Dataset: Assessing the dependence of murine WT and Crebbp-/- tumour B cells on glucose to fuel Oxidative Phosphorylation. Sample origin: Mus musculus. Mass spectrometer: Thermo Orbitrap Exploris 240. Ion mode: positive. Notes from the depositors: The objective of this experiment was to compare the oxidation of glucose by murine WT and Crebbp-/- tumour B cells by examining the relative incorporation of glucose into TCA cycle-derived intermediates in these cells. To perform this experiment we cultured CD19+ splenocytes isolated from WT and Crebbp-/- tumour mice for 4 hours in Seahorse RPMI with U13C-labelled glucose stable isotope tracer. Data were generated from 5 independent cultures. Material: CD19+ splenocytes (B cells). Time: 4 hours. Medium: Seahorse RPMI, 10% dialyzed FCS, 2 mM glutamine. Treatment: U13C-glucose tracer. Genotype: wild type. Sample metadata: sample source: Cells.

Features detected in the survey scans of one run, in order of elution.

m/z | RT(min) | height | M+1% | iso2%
274.924 | 15.17 | 1.6e5 | - | -
875.777 | 15.17 | 1.4e5 | - | -
122.058 | 15.17 | 1.3e5 | - | -
579.865 | 15.17 | 1.3e5 | - | -
742.758 | 15.17 | 1.3e5 | - | -
675.341 | 15.17 | 1.3e5 | - | -
317.916 | 15.17 | 9.7e4 | - | -
186.957 | 15.17 | 8.7e4 | - | -
711.758 | 15.17 | 8.5e4 | - | -
77.205 | 15.17 | 8.2e4 | - | -
477.847 | 15.17 | 6.8e4 | - | -
613.340 | 15.17 | 6.5e4 | - | -
793.768 | 15.17 | 6.1e4 | - | -
274.895 | 15.17 | 5.8e4 | - | -
86.537 | 15.17 | 5.7e4 | - | -
274.973 | 15.17 | 5.4e4 | - | -
85.220 | 15.17 | 4.5e4 | - | -
696.821 | 15.18 | 3.8e5 | 26 | -
705.839 | 15.18 | 3.5e5 | - | -
634.821 | 15.18 | 2.2e5 | - | -
553.814 | 15.18 | 1.4e5 | - | -
340.869 | 15.18 | 1.4e5 | - | -
466.856 | 15.18 | 1.2e5 | - | -
686.332 | 15.18 | 1.1e5 | 70 | -
234.932 | 15.18 | 9.6e4 | - | -
402.016 | 15.18 | 8.3e4 | - | -
605.793 | 15.18 | 8.2e4 | - | -
645.812 | 15.18 | 8.1e4 | - | -
817.721 | 15.18 | 7.0e4 | - | -
175.133 | 15.18 | 6.5e4 | - | -
209.973 | 15.18 | 6.3e4 | - | -
667.794 | 15.18 | 5.9e4 | - | -
91.422 | 15.18 | 5.6e4 | - | -
274.936 | 15.20 | 6.4e5 | - | -
663.848 | 15.20 | 2.8e5 | - | -
749.803 | 15.20 | 2.7e5 | - | -
833.786 | 15.20 | 2.4e5 | 17 | -
404.887 | 15.20 | 2.2e5 | - | -
728.323 | 15.20 | 2.0e5 | - | -
166.975 | 15.20 | 1.9e5 | - | -
